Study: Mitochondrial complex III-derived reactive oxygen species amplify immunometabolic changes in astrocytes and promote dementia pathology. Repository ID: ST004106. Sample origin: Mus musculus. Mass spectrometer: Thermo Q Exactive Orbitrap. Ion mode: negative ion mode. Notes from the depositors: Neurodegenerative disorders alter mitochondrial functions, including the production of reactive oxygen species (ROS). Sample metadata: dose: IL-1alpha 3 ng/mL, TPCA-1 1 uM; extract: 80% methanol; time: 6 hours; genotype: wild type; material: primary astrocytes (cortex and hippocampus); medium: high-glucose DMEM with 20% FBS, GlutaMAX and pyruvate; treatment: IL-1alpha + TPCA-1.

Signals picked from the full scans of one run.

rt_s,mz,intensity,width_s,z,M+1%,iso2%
779,100.946,2.5e4,16,-,-,-
780,103.040,1.2e5,295,-,-,-
780,133.003,8.5e4,18,-,-,-
780,127.051,6.4e4,289,-,-,-
780,458.852,5.6e4,22,-,-,-
780,379.955,5.3e4,9,-,-,-
780,826.765,3.9e4,10,-,-,-
780,138.971,3.4e4,14,-,-,-
780,197.056,2.9e4,14,-,-,-
780,308.072,2.5e4,12,-,-,-
781,281.978,2.2e5,10,-,-,-
781,132.973,2.0e5,15,-,-,-
781,308.098,1.7e5,14,-,-,-
781,133.054,1.3e5,16,-,-,-
781,434.863,1.1e5,19,-,-,-
781,133.005,1.1e5,23,-,-,-
781,406.075,7.2e4,12,-,-,-
781,138.031,6.8e4,5,-,-,-
781,532.826,6.2e4,6,-,-,-
781,185.082,5.5e4,293,-,-,-
781,401.937,4.8e4,5,-,-,-
781,391.966,4.7e4,7,-,-,-
781,201.135,4.4e4,20,-,-,-
781,352.913,3.6e4,10,-,-,-
781,161.036,3.6e4,20,-,-,-
782,336.954,9.9e4,12,-,-,-
782,331.948,6.2e4,9,-,-,-
782,336.886,4.8e4,19,-,-,-
782,254.937,4.7e4,7,-,-,-
782,434.930,4.1e4,11,-,-,-
784,127.015,4.0e5,5,-,-,-
784,266.967,1.5e5,16,-,-,-
784,108.045,4.8e4,38,-,-,-
784,350.949,4.3e4,9,-,-,-
784,179.035,3.8e4,17,-,-,-
784,148.044,2.9e4,14,-,-,-
784,434.851,2.5e4,12,-,-,-
785,120.038,1.5e5,299,-,-,-
785,338.988,1.2e5,21,-,-,-
785,252.973,1.1e5,14,-,-,-
785,290.981,9.7e4,11,-,-,-
785,232.939,5.8e4,14,-,-,-
785,843.869,5.3e4,13,-,-,-
785,941.844,4.9e4,11,-,-,-
785,215.005,4.7e4,16,-,-,-
785,194.997,4.6e4,6,-,-,-
785,140.994,4.6e4,26,-,-,-
785,303.012,4.1e4,10,-,-,-
785,186.041,3.1e4,10,-,-,-
785,140.071,3.1e4,10,-,-,-
786,133.055,1.9e5,11,-,-,-
786,133.022,1.6e5,19,-,-,-
786,110.036,3.6e4,13,-,-,-
786,183.041,3.2e4,12,-,-,-
786,141.056,3.1e4,40,-,-,-
787,308.992,1.5e5,9,-,-,-
787,196.013,1.2e5,11,-,-,-
787,701.942,1.1e5,18,-,-,-
787,919.865,1.1e5,15,-,-,-
787,745.893,1.0e5,30,-,-,-
787,291.027,5.7e4,7,-,-,-
787,386.969,3.8e4,5,-,-,-
787,178.044,3.3e4,28,-,-,-
787,89.026,2.5e4,17,-,-,-
789,821.888,1.8e5,21,1,31,-
789,675.423,1.2e5,16,-,-,-
789,133.025,9.2e4,17,-,-,-
789,351.104,5.7e4,11,-,-,-
789,783.889,5.1e4,15,-,-,-
789,138.056,4.0e4,22,-,-,-
789,128.072,3.4e4,32,-,-,-
789,149.994,2.8e4,19,-,-,-
789,80.437,2.8e4,6,-,-,-
790,427.025,2.4e5,15,-,-,-
790,241.012,1.2e5,18,-,-,-
790,282.963,8.4e4,18,-,-,-
790,176.981,6.5e4,51,-,-,-
790,165.055,6.1e4,41,-,-,-
790,173.082,5.1e4,27,-,-,-
790,196.061,3.3e4,5,-,-,-
791,203.023,2.8e5,279,-,-,-
791,647.916,1.0e5,25,-,-,-
791,136.991,5.8e4,28,-,-,-
791,187.010,5.6e4,21,-,-,-
791,735.403,4.7e4,20,2,87,-
791,361.452,4.5e4,9,-,-,-
791,129.092,4.0e4,274,-,-,-
791,283.461,3.9e4,8,-,-,-
792,313.462,2.8e5,13,-,-,-
792,252.490,2.6e5,15,-,-,-
792,264.975,2.2e5,15,2,32,-
792,576.946,1.8e5,12,2,44,-
792,349.054,1.7e5,18,-,-,-
792,528.957,1.5e5,13,2,37,-
792,563.934,7.6e4,15,-,-,-
792,830.443,7.6e4,8,2,64,-
792,156.001,7.0e4,292,-,-,-
792,171.139,6.4e4,97,-,-,-
792,212.980,5.9e4,12,-,-,-
792,154.026,5.4e4,31,-,-,-
792,313.964,5.1e4,7,-,-,-
792,334.481,4.4e4,8,-,-,-
792,233.154,4.1e4,281,-,-,-
792,417.019,3.3e4,13,-,-,-
792,315.958,3.2e4,6,-,-,-
793,527.955,3.4e5,11,2,42,-
793,282.462,3.1e5,13,-,-,-
793,535.037,2.7e5,13,1,17,-
793,674.923,1.8e5,16,1,45,-
793,286.478,1.7e5,13,2,23,-
793,565.962,1.3e5,11,2,43,-
793,319.043,9.2e4,28,-,-,-
793,236.987,9.0e4,16,-,-,-
793,260.860,8.6e4,8,-,-,-
793,242.985,7.5e4,149,-,-,-
793,272.947,7.4e4,32,-,-,-
793,781.455,6.6e4,12,2,62,-
793,428.027,6.4e4,11,-,-,-
793,724.412,6.3e4,10,-,-,-
793,879.431,4.6e4,6,2,94,-
793,82.041,4.2e4,263,-,-,-
793,165.067,4.1e4,283,-,-,-
793,253.093,4.0e4,288,-,-,-
793,447.031,3.9e4,25,-,-,-
793,859.973,3.4e4,10,-,-,-
793,178.978,3.3e4,15,-,-,-
793,508.012,3.0e4,10,-,-,-
795,112.015,1.1e5,303,-,-,-
795,626.436,9.0e4,15,1,37,-
795,595.491,8.6e4,12,-,-,-
795,272.480,7.6e4,12,-,-,-
795,734.902,7.3e4,20,-,-,-
795,156.066,6.9e4,272,-,-,-
795,115.076,5.9e4,289,-,-,-
795,156.998,5.4e4,80,-,-,-
795,217.003,5.1e4,21,-,-,-
795,321.480,5.0e4,8,-,-,-
795,153.019,4.7e4,34,-,-,-
795,564.988,4.7e4,13,-,-,-
795,126.499,4.3e4,11,-,-,-
795,636.926,4.2e4,16,-,-,-
795,308.968,4.0e4,12,-,-,-
795,119.025,3.8e4,11,-,-,-
795,216.013,3.5e4,70,-,-,-
795,80.438,3.2e4,8,-,-,-
795,293.469,3.1e4,7,-,-,-
795,96.945,3.0e4,18,-,-,-
795,96.995,3.0e4,12,-,-,-
796,316.954,1.3e5,15,-,-,-
796,609.961,8.9e4,20,1,34,-
796,577.946,7.2e4,13,2,38,-
796,685.912,6.1e4,13,-,-,-
796,880.430,4.6e4,12,-,-,-
796,588.027,4.5e4,9,-,-,-
796,648.918,4.0e4,11,-,-,-
796,506.037,4.0e4,12,-,-,-
796,501.858,3.0e4,6,-,-,-
797,149.009,3.4e5,15,-,-,-
797,546.502,2.4e5,11,2,47,-
797,87.020,1.5e5,301,-,-,-
797,391.021,5.7e4,211,-,-,-
797,169.062,4.4e4,289,-,-,-
797,142.014,4.1e4,158,-,-,-
797,169.025,3.9e4,133,-,-,-
797,270.002,3.8e4,12,-,-,-
797,87.045,3.8e4,111,-,-,-
797,157.025,3.3e4,167,-,-,-
797,614.950,3.0e4,8,-,-,-
798,202.026,2.0e5,273,-,-,-
798,141.264,7.3e4,12,-,-,-
798,154.051,6.2e4,292,-,-,-
798,655.468,5.5e4,11,-,-,-
798,536.068,3.9e4,11,-,-,-
798,136.048,3.6e4,176,-,-,-
798,168.066,3.4e4,22,-,-,-
799,165.019,1.9e5,16,-,-,-
799,138.031,6.5e4,271,-,-,-
799,171.020,6.4e4,301,-,-,-
799,761.001,4.1e4,6,-,-,-
799,358.947,3.8e4,12,-,-,-
799,143.046,3.6e4,90,-,-,-
799,823.888,3.6e4,17,-,-,-
799,595.993,3.2e4,10,-,-,-
799,180.030,2.8e4,24,-,-,-
801,115.051,3.8e4,77,-,-,-
801,203.140,2.6e4,11,-,-,-
801,134.025,2.6e4,87,-,-,-
802,663.024,1.3e5,11,-,-,-
802,685.007,1.2e5,15,1,22,-
802,454.976,8.8e4,14,-,-,-
802,587.030,7.5e4,15,-,-,-
802,167.046,4.3e4,258,-,-,-
802,122.033,3.7e4,289,-,-,-
802,150.019,3.0e4,85,-,-,-
803,527.971,4.7e4,11,-,-,-
803,485.101,3.7e4,10,-,-,-
803,198.899,3.6e4,26,-,-,-
803,130.039,3.3e4,54,-,-,-
803,172.061,2.8e4,21,-,-,-
803,704.457,2.7e4,11,-,-,-
